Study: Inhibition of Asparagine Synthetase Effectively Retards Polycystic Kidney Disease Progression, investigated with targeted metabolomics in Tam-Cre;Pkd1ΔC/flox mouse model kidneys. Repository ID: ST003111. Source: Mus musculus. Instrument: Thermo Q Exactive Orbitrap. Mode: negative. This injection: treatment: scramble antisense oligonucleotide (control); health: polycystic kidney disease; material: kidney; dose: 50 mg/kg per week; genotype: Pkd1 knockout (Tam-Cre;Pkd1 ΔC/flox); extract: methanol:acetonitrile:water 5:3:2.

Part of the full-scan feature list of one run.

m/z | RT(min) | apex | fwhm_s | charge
297.244 | 2.55 | 6.5e5 | 3 | -
593.373 | 2.55 | 5.4e5 | 15 | -
850.561 | 2.55 | 3.6e5 | 6 | -
134.865 | 2.55 | 3.1e5 | 43 | -
807.502 | 2.55 | 2.2e5 | 4 | -
97.328 | 2.55 | 2.1e5 | 11 | -
521.387 | 2.55 | 1.6e5 | 3 | -
819.550 | 2.55 | 1.5e5 | 9 | -
404.328 | 2.55 | 1.3e5 | 5 | -
627.539 | 2.55 | 1.1e5 | 8 | -
688.581 | 2.55 | 1.1e5 | 4 | -
108.423 | 2.55 | 1.1e5 | 1 | -
203.056 | 2.55 | 9.1e4 | 6 | -
285.244 | 2.55 | 8.4e4 | 1 | -
812.537 | 2.55 | 7.9e4 | 7 | -
90.731 | 2.55 | 6.1e4 | 3 | -
926.521 | 2.55 | 1.5e5 | 4 | -
361.259 | 2.55 | 8.2e4 | 1 | -
677.449 | 2.55 | 7.9e4 | 2 | -
313.165 | 2.55 | 6.3e4 | 2 | -
114.949 | 2.56 | 3.1e5 | 13 | -
375.278 | 2.56 | 1.7e5 | 7 | -
829.579 | 2.56 | 1.5e5 | 6 | -
799.540 | 2.56 | 9.0e4 | 5 | -
216.850 | 2.56 | 7.2e4 | 2 | -
72.993 | 2.56 | 7.1e4 | 5 | -
116.923 | 2.56 | 4.0e5 | 2 | -
339.290 | 2.56 | 3.7e5 | 2 | -
187.098 | 2.56 | 2.5e5 | 1 | -
159.942 | 2.56 | 2.5e5 | 11 | -
187.061 | 2.56 | 2.1e5 | 6 | -
585.528 | 2.56 | 1.8e5 | 19 | -
443.302 | 2.56 | 1.5e5 | 2 | -
521.397 | 2.56 | 1.2e5 | 8 | -
330.292 | 2.56 | 1.1e5 | 2 | -
241.217 | 2.56 | 6.9e4 | 2 | -
85.030 | 2.56 | 6.1e4 | 1 | -
823.549 | 2.56 | 3.7e5 | 2 | 1
600.204 | 2.56 | 1.5e5 | 4 | -
112.955 | 2.56 | 1.5e5 | 21 | -
84.009 | 2.56 | 8.5e4 | 4 | -
437.291 | 2.57 | 3.7e5 | 1 | -
385.099 | 2.57 | 2.9e5 | 1 | -
423.275 | 2.57 | 2.1e5 | 1 | -
413.246 | 2.57 | 1.6e5 | 2 | -
459.351 | 2.57 | 1.3e5 | 13 | -
243.087 | 2.57 | 1.1e5 | 23 | -
143.035 | 2.57 | 9.3e4 | 6 | -
171.066 | 2.57 | 8.1e4 | 6 | -
126.936 | 2.57 | 7.9e4 | 5 | -
501.221 | 2.57 | 6.9e4 | 3 | -
489.362 | 2.57 | 6.7e4 | 4 | -
115.921 | 2.57 | 1.1e5 | 3 | -
82.954 | 2.57 | 9.5e4 | 2 | -
261.985 | 2.57 | 7.9e4 | 3 | -
607.513 | 2.58 | 6.1e5 | 2 | 1
215.056 | 2.58 | 1.0e5 | 5 | -
115.004 | 2.58 | 9.4e4 | 10 | -
128.035 | 2.58 | 9.4e4 | 8 | -
185.118 | 2.58 | 9.3e4 | 5 | -
614.563 | 2.58 | 8.3e4 | 4 | -
445.336 | 2.58 | 6.7e4 | 4 | -
867.539 | 2.58 | 5.3e5 | 4 | -
695.312 | 2.58 | 3.8e5 | 1 | 1
753.226 | 2.58 | 3.8e5 | 1 | 1
769.502 | 2.58 | 3.3e5 | 3 | -
329.288 | 2.58 | 3.3e5 | 31 | -
681.296 | 2.58 | 2.9e5 | 1 | -
173.082 | 2.58 | 2.7e5 | 1 | -
375.309 | 2.58 | 2.1e5 | 9 | -
922.491 | 2.58 | 2.0e5 | 6 | -
893.555 | 2.58 | 1.6e5 | 3 | 1
536.406 | 2.58 | 1.4e5 | 9 | -
878.592 | 2.58 | 1.3e5 | 4 | -
241.072 | 2.58 | 1.3e5 | 8 | -
255.088 | 2.58 | 1.3e5 | 9 | -
677.550 | 2.58 | 1.1e5 | 17 | -
93.824 | 2.58 | 1.1e5 | 4 | -
819.518 | 2.58 | 1.0e5 | 3 | -
315.145 | 2.58 | 8.8e4 | 3 | -
229.108 | 2.58 | 8.2e4 | 4 | -
259.082 | 2.58 | 8.2e4 | 6 | -
866.587 | 2.58 | 7.7e4 | 1 | -
568.362 | 2.58 | 6.3e4 | 2 | -
97.579 | 2.58 | 6.1e4 | 11 | -
106.041 | 2.59 | 7.2e5 | 2 | -
83.025 | 2.59 | 7.1e5 | 1 | -
201.958 | 2.59 | 4.4e5 | 3 | -
902.522 | 2.59 | 2.5e5 | 12 | -
633.438 | 2.59 | 1.9e5 | 1 | -
73.059 | 2.59 | 1.7e5 | 1 | -
735.505 | 2.59 | 1.5e5 | 2 | -
157.123 | 2.59 | 1.5e5 | 2 | -
487.268 | 2.59 | 1.1e5 | 5 | -
266.151 | 2.59 | 9.1e4 | 7 | -
287.994 | 2.59 | 8.7e4 | 2 | -
461.349 | 2.59 | 8.0e4 | 6 | -
836.544 | 2.59 | 7.4e4 | 5 | -
171.103 | 2.59 | 3.8e5 | 2 | -
655.473 | 2.59 | 3.4e5 | 1 | -
283.243 | 2.59 | 2.7e5 | 2 | -
614.358 | 2.59 | 1.1e5 | 12 | -
175.061 | 2.59 | 8.0e4 | 4 | -
801.625 | 2.60 | 5.8e5 | 1 | 1
868.543 | 2.60 | 3.4e5 | 4 | -
160.937 | 2.60 | 3.3e5 | 5 | -
441.263 | 2.60 | 1.7e5 | 8 | -
423.221 | 2.60 | 1.5e5 | 1 | -
820.561 | 2.60 | 1.1e5 | 9 | -
593.873 | 2.60 | 1.0e5 | 5 | -
481.302 | 2.60 | 7.4e4 | 5 | -
904.529 | 2.60 | 6.7e4 | 3 | -
392.284 | 2.60 | 2.2e5 | 12 | -
871.534 | 2.60 | 1.4e5 | 5 | -
467.232 | 2.60 | 8.7e4 | 2 | -
569.497 | 2.61 | 3.1e5 | 2 | 1
273.134 | 2.61 | 7.5e4 | 3 | -
237.099 | 2.61 | 6.4e4 | 2 | -
157.087 | 2.61 | 1.8e5 | 2 | -
271.228 | 2.61 | 1.4e5 | 2 | -
127.001 | 2.61 | 1.3e5 | 12 | -
766.540 | 2.61 | 1.1e5 | 3 | -
551.363 | 2.61 | 1.0e5 | 10 | -
892.607 | 2.61 | 9.6e4 | 11 | -
131.035 | 2.61 | 1.1e5 | 10 | -
612.386 | 2.61 | 6.8e4 | 7 | -
341.196 | 2.61 | 6.6e4 | 9 | -
65.015 | 2.62 | 1.3e5 | 6 | -
171.139 | 2.62 | 1.3e5 | 6 | -
99.020 | 2.62 | 9.1e4 | 2 | -
535.413 | 2.63 | 2.4e5 | 9 | -
375.278 | 2.63 | 2.0e5 | 5 | -
389.287 | 2.63 | 1.7e5 | 4 | -
422.328 | 2.63 | 1.1e5 | 6 | -
123.902 | 2.63 | 9.6e4 | 4 | -
580.865 | 2.63 | 8.9e4 | 2 | -
75.009 | 2.63 | 8.4e4 | 2 | -
243.124 | 2.63 | 8.2e4 | 6 | -
487.268 | 2.63 | 7.9e4 | 10 | -
93.824 | 2.63 | 7.7e4 | 3 | -
241.217 | 2.63 | 2.6e5 | 2 | -
413.291 | 2.63 | 2.1e5 | 1 | -
474.388 | 2.63 | 1.6e5 | 2 | -
146.912 | 2.63 | 1.5e5 | 3 | -
375.281 | 2.63 | 1.3e5 | 2 | -
399.275 | 2.63 | 8.6e4 | 1 | -
677.449 | 2.63 | 8.1e4 | 3 | -
598.370 | 2.63 | 7.7e4 | 3 | -
116.908 | 2.63 | 7.4e4 | 6 | -
98.025 | 2.63 | 7.0e4 | 3 | -
569.329 | 2.63 | 6.7e4 | 3 | -
159.942 | 2.64 | 2.0e5 | 3 | -
805.579 | 2.64 | 1.3e5 | 5 | -
116.939 | 2.64 | 8.1e4 | 6 | -
213.150 | 2.64 | 6.3e4 | 7 | -
395.293 | 2.64 | 6.1e4 | 2 | -
265.217 | 2.65 | 3.6e5 | 1 | -
535.403 | 2.65 | 2.3e5 | 11 | -
136.863 | 2.65 | 1.3e5 | 2 | -
313.239 | 2.65 | 1.1e5 | 2 | -
408.312 | 2.65 | 9.6e4 | 8 | -
122.976 | 2.65 | 7.9e4 | 5 | -
215.859 | 2.65 | 6.2e4 | 2 | -
792.554 | 2.65 | 6.1e4 | 4 | -
859.534 | 2.65 | 7.3e5 | 8 | -
341.270 | 2.65 | 6.7e5 | 3 | -
134.866 | 2.65 | 2.1e5 | 6 | -
585.364 | 2.65 | 1.8e5 | 1 | -
861.541 | 2.65 | 1.4e5 | 3 | -
394.296 | 2.65 | 1.2e5 | 4 | -
199.061 | 2.65 | 1.1e5 | 7 | -
203.056 | 2.65 | 1.0e5 | 5 | -
287.994 | 2.65 | 8.7e4 | 3 | -
229.108 | 2.65 | 7.8e4 | 4 | -
175.061 | 2.65 | 7.0e4 | 6 | -
389.322 | 2.65 | 3.9e5 | 23 | -
455.268 | 2.65 | 8.9e4 | 4 | -
592.364 | 2.65 | 6.1e4 | 3 | -
297.244 | 2.66 | 3.1e5 | 2 | -
101.062 | 2.66 | 1.4e5 | 2 | -
146.035 | 2.66 | 1.1e5 | 2 | -
217.072 | 2.66 | 1.1e5 | 6 | -
627.539 | 2.66 | 8.4e4 | 2 | -
776.553 | 2.66 | 8.4e4 | 5 | -
827.564 | 2.66 | 8.0e4 | 8 | -
237.099 | 2.66 | 6.9e4 | 2 | -
860.537 | 2.66 | 3.5e5 | 5 | -
342.273 | 2.66 | 1.6e5 | 3 | -
866.588 | 2.66 | 1.1e5 | 15 | -
878.591 | 2.66 | 9.5e4 | 5 | -
375.309 | 2.67 | 1.6e5 | 2 | -
199.007 | 2.67 | 6.8e4 | 1 | -
257.139 | 2.67 | 6.6e4 | 3 | -
501.221 | 2.67 | 6.3e4 | 2 | -
169.051 | 2.67 | 7.5e4 | 2 | -
218.858 | 2.67 | 6.8e4 | 4 | -
101.173 | 2.67 | 6.7e4 | 4 | -
586.532 | 2.68 | 8.7e4 | 6 | -
912.559 | 2.68 | 1.6e5 | 4 | -
580.866 | 2.68 | 9.2e4 | 3 | -
